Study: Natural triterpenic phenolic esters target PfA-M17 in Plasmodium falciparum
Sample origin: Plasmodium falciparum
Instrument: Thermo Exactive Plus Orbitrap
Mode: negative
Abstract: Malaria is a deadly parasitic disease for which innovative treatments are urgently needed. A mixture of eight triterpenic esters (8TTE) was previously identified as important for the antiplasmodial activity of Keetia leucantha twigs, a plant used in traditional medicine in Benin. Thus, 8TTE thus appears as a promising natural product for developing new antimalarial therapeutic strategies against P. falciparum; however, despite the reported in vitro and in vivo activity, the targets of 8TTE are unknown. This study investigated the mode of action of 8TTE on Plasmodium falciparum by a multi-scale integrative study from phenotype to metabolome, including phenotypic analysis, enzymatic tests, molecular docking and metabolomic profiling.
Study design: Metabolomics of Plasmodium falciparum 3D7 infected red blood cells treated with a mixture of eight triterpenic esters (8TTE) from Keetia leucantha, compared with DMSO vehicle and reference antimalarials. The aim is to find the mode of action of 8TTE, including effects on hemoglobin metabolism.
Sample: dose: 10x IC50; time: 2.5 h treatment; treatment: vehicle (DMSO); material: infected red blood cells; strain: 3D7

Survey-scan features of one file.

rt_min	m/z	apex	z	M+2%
18.99	299.233	2.8e6	1	-
18.99	313.165	2.3e6	1	-
18.99	389.244	1.0e6	-	-
18.99	344.207	8.4e5	-	-
18.99	299.197	8.1e5	-	-
18.99	443.348	6.8e5	-	-
18.99	336.213	6.5e5	-	-
19.00	511.374	4.1e6	1	-
19.00	334.249	1.9e6	1	-
19.00	337.207	1.4e6	1	-
19.01	542.417	2.5e6	1	-
19.01	415.281	1.4e6	1	-
19.01	380.207	1.0e6	-	-
19.01	424.343	7.4e5	-	-
19.01	310.167	7.4e5	-	-
19.01	569.380	6.9e5	-	-
19.02	328.285	4.2e6	1	-
19.02	335.210	4.2e6	-	-
19.02	329.244	3.3e6	1	-
19.02	467.108	2.8e6	2	-
19.02	469.327	2.2e6	1	-
19.02	498.391	2.0e6	1	-
19.02	304.193	1.2e6	-	-
19.02	489.354	8.8e5	-	-
19.02	459.343	8.1e5	-	-
19.02	367.223	5.5e5	-	-
19.03	935.223	4.0e6	1	15
19.03	294.170	2.7e6	1	-
19.03	319.215	2.4e6	1	30
19.03	281.223	2.2e6	1	-
19.03	278.152	2.1e6	1	35
19.03	610.442	1.7e6	1	-
19.03	525.390	1.3e6	1	-
19.03	348.200	1.0e6	-	-
19.03	557.380	8.1e5	1	-
19.03	305.200	7.6e5	-	-
19.03	317.199	6.5e5	-	-
19.03	252.137	5.8e5	-	-
19.03	347.204	5.5e5	-	-
19.04	372.219	5.0e6	1	-
19.04	346.178	3.7e6	1	32
19.04	381.275	2.2e6	1	-
19.04	566.416	1.8e6	1	-
19.04	371.223	1.1e6	-	-
19.04	416.226	1.0e6	-	-
19.05	357.275	2.1e6	1	-
19.05	537.354	1.5e6	1	-
19.05	250.217	1.0e6	-	-
19.05	593.416	9.5e5	1	-
19.05	499.375	6.5e5	-	-
19.06	315.180	9.5e5	-	-
19.06	555.473	8.8e5	1	-
19.06	591.401	8.3e5	1	-
19.06	580.405	8.1e5	-	-
19.06	611.427	6.1e5	-	-
19.07	623.499	1.2e6	1	-
19.07	527.405	7.2e5	1	-
19.07	374.308	3.8e6	1	-
19.07	332.244	1.7e6	1	-
19.07	285.218	1.7e6	-	-
19.07	346.259	1.5e6	1	-
19.07	581.380	1.3e6	1	-
19.07	294.207	1.1e6	-	-
19.07	555.364	1.1e6	1	-
19.07	623.390	1.0e6	1	-
19.07	320.199	1.0e6	-	-
19.07	373.311	8.3e5	-	-
19.07	595.432	7.8e5	-	-
19.07	543.401	5.6e5	-	-
19.08	341.196	2.2e6	1	-
19.08	539.369	2.1e6	1	-
19.08	273.170	9.2e5	-	-
19.08	385.234	6.4e5	-	-
19.09	541.458	1.2e6	1	-
19.09	418.206	7.7e5	-	-
19.09	568.395	5.6e5	-	-
19.10	471.343	2.7e6	1	-
19.10	605.416	9.0e5	-	-
19.10	607.505	5.6e5	-	-
19.11	344.243	4.8e6	1	-
19.11	264.137	1.6e6	-	-
19.11	537.390	1.5e6	1	20
19.11	607.396	9.6e5	-	-
19.11	541.349	9.4e5	1	-
19.11	538.385	8.9e5	1	-
19.11	269.175	8.1e5	-	-
19.11	582.411	7.3e5	-	-
19.11	337.213	5.5e5	-	-
19.12	383.254	4.9e6	1	-
19.12	339.228	3.0e6	1	-
19.12	289.184	1.9e6	-	-
19.12	399.249	1.7e6	1	-
19.12	436.306	1.2e6	1	-
19.12	455.312	1.2e6	-	-
19.12	275.186	1.0e6	-	-
19.12	521.359	9.8e5	1	-
19.12	611.390	8.9e5	1	-
19.12	358.259	8.5e5	-	-
19.13	412.270	2.9e6	1	-
19.13	385.306	2.9e6	1	-
